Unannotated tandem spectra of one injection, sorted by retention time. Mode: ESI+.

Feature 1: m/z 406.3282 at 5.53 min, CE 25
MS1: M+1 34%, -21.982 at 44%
big peaks [above 50% of base peak]	360.3223, 406.3260
mid-size peaks [15-50%]	80.9484, 90.9769, 220.9338
small peaks [below 15%]	82.9452, 244.9401

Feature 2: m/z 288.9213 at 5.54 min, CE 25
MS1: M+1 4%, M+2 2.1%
big peaks [above 50% of base peak]	90.9769, 220.9339
small peaks [below 15%]	261.9600, 288.9212

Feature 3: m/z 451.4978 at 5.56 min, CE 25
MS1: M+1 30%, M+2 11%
big peaks [above 50% of base peak]	451.4976
small peaks [below 15%]	89.0599, 90.9769, 145.1218, 155.0696, 163.1323, 217.1065, 255.1579, 317.1945

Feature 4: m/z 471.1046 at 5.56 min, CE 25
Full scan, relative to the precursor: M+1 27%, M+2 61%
big peaks [above 50% of base peak]	471.1042
mid-size peaks [15-50%]	116.0528, 172.1150
small peaks [below 15%]	77.8776, 80.9480, 90.9768, 128.1430, 194.9352, 220.2747, 220.8144, 220.9339, 232.9261, 262.9217, 268.0258, 282.9043, 286.0352, 288.9211, 294.8800, 334.9151, 362.8678, 381.8000, 402.8919, 414.8100

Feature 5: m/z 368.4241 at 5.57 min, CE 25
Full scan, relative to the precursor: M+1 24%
big peaks [above 50% of base peak]	368.4252
mid-size peaks [15-50%]	90.9769, 220.9338
small peaks [below 15%]	80.9481, 81.0705, 82.9454, 89.9864, 95.0858, 107.9675, 164.9206, 215.1160, 232.9073, 258.8960, 298.9355, 316.9151, 325.8739, 327.0772, 344.9769, 345.9731, 361.8488

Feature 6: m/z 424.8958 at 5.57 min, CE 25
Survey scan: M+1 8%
big peaks [above 50% of base peak]	90.9769, 220.9340, 288.9211
small peaks [below 15%]	80.9484, 83.0852, 95.0857, 96.9220, 102.1278, 109.1016, 133.0857, 158.9638, 226.8908, 226.9516, 239.1498, 328.8614, 356.8481, 357.1490, 378.8385

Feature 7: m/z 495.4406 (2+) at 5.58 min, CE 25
big peaks [above 50% of base peak]	495.4393
mid-size peaks [15-50%]	439.2018
small peaks [below 15%]	80.9481, 81.0702, 83.0858, 85.1015, 85.3935, 90.9768, 95.0858, 97.1013, 109.1010, 111.1168, 113.2064, 123.1159, 135.4867, 183.1740, 195.7412, 211.2052, 220.9347, 239.2366, 262.9210, 288.9224, 318.7931, 336.8020, 383.1391, 407.4091, 436.8932, 869.9264

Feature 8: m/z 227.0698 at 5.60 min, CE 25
big peaks [above 50% of base peak]	90.9769
mid-size peaks [15-50%]	84.9600, 158.9637
small peaks [below 15%]	95.0858, 102.9704, 125.0961, 125.9860, 143.9965, 162.0068, 163.0274, 167.0124, 167.0701, 184.0996, 186.0431, 189.1118, 191.1062, 209.1160, 209.1530

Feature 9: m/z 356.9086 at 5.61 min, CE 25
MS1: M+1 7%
big peaks [above 50% of base peak]	90.9770, 220.9341, 288.9212
small peaks [below 15%]	80.9482, 93.0695, 158.9637, 226.9518, 252.7697, 261.9611, 328.8626

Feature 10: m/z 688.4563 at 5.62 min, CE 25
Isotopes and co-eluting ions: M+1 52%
big peaks [above 50% of base peak]	90.9768, 133.0859, 288.9211, 350.8903
mid-size peaks [15-50%]	80.9475, 89.0597, 103.0579, 198.2391, 262.9207, 332.1151, 366.7231, 431.0884

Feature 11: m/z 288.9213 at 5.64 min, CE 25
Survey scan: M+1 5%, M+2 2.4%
big peaks [above 50% of base peak]	90.9769, 220.9340
small peaks [below 15%]	288.9208

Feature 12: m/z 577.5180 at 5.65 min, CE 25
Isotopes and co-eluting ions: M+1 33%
big peaks [above 50% of base peak]	577.5148
mid-size peaks [15-50%]	95.0858
small peaks [below 15%]	80.9479, 81.0701, 83.0859, 85.1013, 90.9768, 97.1016, 103.8678, 109.1010, 111.1177, 121.1007, 123.1164, 127.0120, 135.1165, 137.1324, 149.1319, 220.9339, 239.0939, 239.2369, 247.2406, 263.0243, 265.2511, 288.9201, 355.0697, 400.7460, 441.8199, 481.8352

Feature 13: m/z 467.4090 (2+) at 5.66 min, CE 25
big peaks [above 50% of base peak]	133.1010
mid-size peaks [15-50%]	90.9769, 95.0859, 105.0699, 109.1015, 147.0807, 262.9213
small peaks [below 15%]	80.9483, 81.0701, 83.0857, 85.1015, 91.0544, 97.1013, 123.1169, 137.0593, 153.0910, 155.1424, 163.7751, 173.1174, 183.1741, 194.9348, 211.2052, 220.9331, 262.9489, 288.9207, 336.8046, 349.8552, 426.7994

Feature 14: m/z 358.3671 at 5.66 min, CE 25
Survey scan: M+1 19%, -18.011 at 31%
big peaks [above 50% of base peak]	358.3673
small peaks [below 15%]	80.9480, 82.9451, 90.9768, 91.9803, 161.0182, 163.1641, 168.9633, 220.9348, 221.9371, 229.9719, 232.9084, 289.9248, 290.9753, 298.8772, 298.9170, 316.8913, 339.9036, 340.3547, 341.2348

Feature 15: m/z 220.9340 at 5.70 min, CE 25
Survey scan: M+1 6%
big peaks [above 50% of base peak]	90.9769
small peaks [below 15%]	161.1325, 203.1436

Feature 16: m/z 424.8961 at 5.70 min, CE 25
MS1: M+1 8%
big peaks [above 50% of base peak]	90.9769, 220.9340, 288.9211
small peaks [below 15%]	80.9483, 83.0852, 85.1015, 88.1121, 95.0857, 96.9220, 113.0596, 123.1173, 133.0864, 158.9640, 226.9501, 234.9397, 239.1475, 319.2225, 328.8622, 336.2681, 356.8481, 374.8592

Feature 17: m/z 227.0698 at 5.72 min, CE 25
big peaks [above 50% of base peak]	90.9769
mid-size peaks [15-50%]	84.9600, 158.9637
small peaks [below 15%]	95.0858, 102.1278, 102.9706, 109.1014, 120.9806, 125.0958, 125.9861, 143.9965, 145.0168, 162.0067, 163.0277, 167.0124, 167.0696, 184.0993, 186.0430, 189.1112, 191.1066, 209.1168, 209.1540, 210.1848

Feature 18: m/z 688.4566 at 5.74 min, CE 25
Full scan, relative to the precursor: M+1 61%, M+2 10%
big peaks [above 50% of base peak]	89.0601, 90.9771, 288.9215, 361.0266
mid-size peaks [15-50%]	81.9386, 133.0860, 184.0746, 262.9222, 291.2724, 467.8139

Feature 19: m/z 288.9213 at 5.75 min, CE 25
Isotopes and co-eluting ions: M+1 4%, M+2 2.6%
big peaks [above 50% of base peak]	90.9769, 220.9339
small peaks [below 15%]	288.9209

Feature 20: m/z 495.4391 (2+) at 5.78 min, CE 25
big peaks [above 50% of base peak]	318.7915, 336.8018, 439.2015, 477.4772
mid-size peaks [15-50%]	81.0701, 83.0860, 85.1016, 90.9770, 95.0857, 109.1014, 183.1741, 319.7998, 359.8196, 377.8402, 383.1395, 395.8536, 436.8922
small peaks [below 15%]	97.1014, 123.1169, 137.1325, 184.0732, 220.9346, 239.2366, 262.9232, 327.0788, 440.2028, 454.9025, 478.4638

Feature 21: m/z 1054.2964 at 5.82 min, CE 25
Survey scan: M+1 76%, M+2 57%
big peaks [above 50% of base peak]	239.0947, 299.0610, 355.0702
mid-size peaks [15-50%]	90.9768, 167.0547, 225.0423, 359.0267, 415.0350, 429.0877
small peaks [below 15%]	129.8502, 149.0447, 218.9877, 221.0846, 281.0506, 285.0094, 649.1326

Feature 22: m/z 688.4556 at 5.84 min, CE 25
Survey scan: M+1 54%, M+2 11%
big peaks [above 50% of base peak]	89.0599, 90.9770, 133.0854, 220.9351, 288.9218
mid-size peaks [15-50%]	133.1008, 150.1755, 184.0717, 202.0149, 262.9209, 361.0219

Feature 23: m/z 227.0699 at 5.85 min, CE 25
big peaks [above 50% of base peak]	90.9769
mid-size peaks [15-50%]	84.9600, 158.9637
small peaks [below 15%]	97.1014, 102.9704, 109.1011, 125.0959, 125.9861, 143.9965, 145.0168, 162.0075, 163.0272, 167.0128, 181.0377, 184.0988, 186.0424, 189.1123, 191.1055, 209.1155, 210.1845

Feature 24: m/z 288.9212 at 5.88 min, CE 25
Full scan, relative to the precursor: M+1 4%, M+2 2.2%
big peaks [above 50% of base peak]	90.9769, 220.9339
small peaks [below 15%]	261.9601, 288.9207

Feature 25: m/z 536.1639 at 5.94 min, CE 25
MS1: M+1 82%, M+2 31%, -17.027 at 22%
big peaks [above 50% of base peak]	299.0608
mid-size peaks [15-50%]	90.9769, 167.0548, 415.0359
small peaks [below 15%]	80.9481, 113.0906, 149.0446, 163.1151, 184.0743, 194.9349, 216.8760, 220.9330, 223.0641, 239.0942, 262.9223, 263.9253, 281.0511, 308.8105, 322.0787, 324.7231, 330.8422, 331.8413, 344.9761, 349.8601, 359.0274, 382.8479, 467.8159, 503.1051

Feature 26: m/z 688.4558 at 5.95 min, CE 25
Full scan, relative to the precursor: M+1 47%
big peaks [above 50% of base peak]	89.0600, 133.0858, 220.9334, 288.9208
mid-size peaks [15-50%]	90.9765, 177.1104, 197.0230, 307.3315, 324.8888, 425.8817, 574.6413

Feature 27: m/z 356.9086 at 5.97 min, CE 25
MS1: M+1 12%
big peaks [above 50% of base peak]	90.9769, 220.9339
mid-size peaks [15-50%]	288.9211
small peaks [below 15%]	80.9482, 96.9222, 109.1017, 158.9642, 226.9515, 328.8618

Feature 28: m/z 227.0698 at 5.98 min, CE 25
big peaks [above 50% of base peak]	90.9769
mid-size peaks [15-50%]	84.9600, 158.9637
small peaks [below 15%]	97.1013, 102.9704, 107.0856, 125.0962, 125.9862, 137.1322, 143.9964, 162.0070, 163.0274, 167.0124, 184.1001, 186.0433, 189.1126, 191.1067, 209.1161, 210.1840

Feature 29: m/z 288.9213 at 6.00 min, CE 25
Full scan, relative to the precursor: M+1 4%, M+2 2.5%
big peaks [above 50% of base peak]	90.9769, 220.9339
small peaks [below 15%]	261.9602, 288.9218

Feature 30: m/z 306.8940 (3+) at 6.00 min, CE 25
big peaks [above 50% of base peak]	90.9769
mid-size peaks [15-50%]	238.9070
small peaks [below 15%]	107.9674, 108.9480, 109.1013, 133.1008, 158.9635, 214.2581, 216.8987, 260.8890, 266.8929, 271.1684, 289.1784, 289.2514

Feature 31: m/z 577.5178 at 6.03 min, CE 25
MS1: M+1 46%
big peaks [above 50% of base peak]	577.5147
mid-size peaks [15-50%]	95.0856
small peaks [below 15%]	80.9480, 81.0702, 83.0859, 85.1012, 90.9769, 97.1014, 109.1012, 111.1163, 121.1009, 123.1164, 135.1162, 137.1319, 149.1320, 151.1478, 220.9338, 239.0953, 239.2363, 247.2406, 265.2515, 285.0104, 288.9192, 299.0616, 301.8487, 313.2764, 355.0687, 402.1994

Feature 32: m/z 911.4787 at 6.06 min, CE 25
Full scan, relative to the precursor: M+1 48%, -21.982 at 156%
big peaks [above 50% of base peak]	509.2028, 911.4781
small peaks [below 15%]	90.9768, 124.9373, 329.0375, 341.8982, 373.2084, 527.2145, 768.3041

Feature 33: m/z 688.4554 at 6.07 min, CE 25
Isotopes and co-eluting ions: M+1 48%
big peaks [above 50% of base peak]	89.0600, 90.9770, 133.0853, 133.1011, 214.9843, 288.9210, 552.3381
mid-size peaks [15-50%]	146.8725, 647.7980

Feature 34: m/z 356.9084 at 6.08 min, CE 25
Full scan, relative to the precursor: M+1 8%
big peaks [above 50% of base peak]	90.9769, 220.9339
mid-size peaks [15-50%]	288.9211
small peaks [below 15%]	80.9481, 83.0860, 91.0574, 158.9635, 226.9503, 261.9607, 269.0575, 285.0104, 287.0055, 328.8622

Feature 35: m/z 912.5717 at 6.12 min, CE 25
big peaks [above 50% of base peak]	385.2724, 509.2028, 510.2060
small peaks [below 15%]	79.0546, 80.9478, 81.0702, 86.0972, 90.9766, 91.0546, 93.0701, 95.0856, 105.0694, 107.0854, 117.0699, 119.0856, 121.1012, 131.0849, 133.1011, 184.0732, 399.0869, 511.2082, 527.2142, 528.2163, 677.5142

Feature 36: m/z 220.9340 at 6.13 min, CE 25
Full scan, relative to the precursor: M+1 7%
big peaks [above 50% of base peak]	90.9769
small peaks [below 15%]	95.0857, 161.1328, 203.1793

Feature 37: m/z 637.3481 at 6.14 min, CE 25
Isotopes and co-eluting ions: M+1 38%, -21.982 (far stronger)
big peaks [above 50% of base peak]	637.3485
small peaks [below 15%]	90.9767, 288.9212, 305.9003, 311.0948, 360.3227, 489.2672, 581.2371

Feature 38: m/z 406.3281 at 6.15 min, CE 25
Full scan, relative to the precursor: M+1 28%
big peaks [above 50% of base peak]	360.3228, 406.3242
mid-size peaks [15-50%]	378.3206, 396.3308
small peaks [below 15%]	80.9481, 90.9769, 111.9719, 178.1363, 220.9330, 263.8012, 312.0697

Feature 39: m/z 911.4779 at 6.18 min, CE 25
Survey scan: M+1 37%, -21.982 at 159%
big peaks [above 50% of base peak]	509.2029, 911.4786
small peaks [below 15%]	527.2144

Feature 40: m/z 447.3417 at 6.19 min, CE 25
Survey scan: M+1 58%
big peaks [above 50% of base peak]	406.3153
mid-size peaks [15-50%]	378.3203, 396.3316, 424.3268, 447.3401
small peaks [below 15%]	90.9769, 111.9604, 149.0233, 174.9383, 187.0354, 301.8493, 311.1259, 351.8831, 381.0232, 401.2558, 419.2713, 420.2611

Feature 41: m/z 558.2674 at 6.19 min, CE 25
big peaks [above 50% of base peak]	90.9769, 220.9339
mid-size peaks [15-50%]	360.3228
small peaks [below 15%]	80.9480, 107.9675, 238.9453, 248.9192, 261.9603, 262.9206, 264.2928, 288.9227, 301.8551, 318.7233, 422.2942, 512.2645, 516.2935, 523.4060, 530.2073

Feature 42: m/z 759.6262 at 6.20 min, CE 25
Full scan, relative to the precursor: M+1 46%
big peaks [above 50% of base peak]	422.2928
mid-size peaks [15-50%]	394.2984
small peaks [below 15%]	184.0730, 376.2881, 463.3200, 482.3509

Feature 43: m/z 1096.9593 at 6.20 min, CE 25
big peaks [above 50% of base peak]	422.2930
small peaks [below 15%]	376.2888, 394.2990, 463.3213, 482.3495, 509.2057

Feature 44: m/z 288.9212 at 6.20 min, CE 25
big peaks [above 50% of base peak]	90.9769, 220.9340
small peaks [below 15%]	288.9210

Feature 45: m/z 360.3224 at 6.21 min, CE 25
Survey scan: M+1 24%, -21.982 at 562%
big peaks [above 50% of base peak]	360.3227

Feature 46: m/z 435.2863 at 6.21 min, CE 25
big peaks [above 50% of base peak]	394.2590
mid-size peaks [15-50%]	188.0210, 296.1514
small peaks [below 15%]	80.9482, 90.9771, 158.0108, 170.0105, 172.0264, 174.0062, 176.0212, 184.0263, 186.0419, 198.0414, 200.0572, 202.0366, 212.0583, 216.0524, 220.9338, 226.0735, 240.0885, 254.1041, 268.1196, 282.1364, 282.9065, 310.1678, 324.1824, 376.2875, 435.2887

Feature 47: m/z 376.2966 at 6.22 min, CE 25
big peaks [above 50% of base peak]	90.9769, 320.1487
mid-size peaks [15-50%]	80.9481, 319.1464
small peaks [below 15%]	158.9647, 264.0869, 308.9159, 341.2332

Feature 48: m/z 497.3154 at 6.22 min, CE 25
big peaks [above 50% of base peak]	410.2705
mid-size peaks [15-50%]	391.2511, 409.2627, 438.2649
small peaks [below 15%]	80.9481, 90.9769, 130.9664, 133.0858, 184.0726, 220.9324, 234.1253, 239.0973, 281.1440, 282.9050, 283.1231, 288.9212, 324.1604, 360.3236, 392.2608, 396.2762, 405.2332, 407.2465, 407.8759, 423.2397, 437.2199, 451.3030, 452.3189, 469.3209

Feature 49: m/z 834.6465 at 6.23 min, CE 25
big peaks [above 50% of base peak]	184.0730, 391.2527, 409.2626, 423.2414
mid-size peaks [15-50%]	410.2703, 437.2181, 469.3206, 497.2416
small peaks [below 15%]	86.0966, 104.1068, 239.0954, 293.1423, 355.0657, 360.3239, 385.2064, 389.2341, 393.2704, 405.2305, 407.2476, 438.2651, 451.3113, 455.2664, 496.2349, 497.3151, 728.5875, 747.4802, 764.6042, 792.6052

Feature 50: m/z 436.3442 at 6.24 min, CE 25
big peaks [above 50% of base peak]	394.2988
mid-size peaks [15-50%]	90.9769, 220.9342, 288.9214, 376.2876, 395.2630
small peaks [below 15%]	80.9480, 82.9455, 107.9664, 149.0232, 170.0102, 184.0260, 188.0212, 189.0233, 198.0421, 202.0371, 226.0737, 232.9061, 255.1076, 282.9042, 283.1426, 297.1559, 311.1686, 332.1591, 408.2755, 412.3075, 413.2720, 417.3140

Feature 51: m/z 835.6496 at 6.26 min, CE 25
big peaks [above 50% of base peak]	184.0729
mid-size peaks [15-50%]	391.2525, 392.2545, 409.2650, 410.2671, 423.2417, 424.2450
small peaks [below 15%]	89.0601, 90.9769, 185.0771, 245.0282, 301.8015, 360.3197, 405.2311, 411.2705, 437.2234, 469.3156, 470.3229, 497.2331, 506.0932, 793.6010

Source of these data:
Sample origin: Homo sapiens
Acquired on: ABI Sciex 6600 TripleTOF
Material: Cultured cells
Genotype: wild type
Strain: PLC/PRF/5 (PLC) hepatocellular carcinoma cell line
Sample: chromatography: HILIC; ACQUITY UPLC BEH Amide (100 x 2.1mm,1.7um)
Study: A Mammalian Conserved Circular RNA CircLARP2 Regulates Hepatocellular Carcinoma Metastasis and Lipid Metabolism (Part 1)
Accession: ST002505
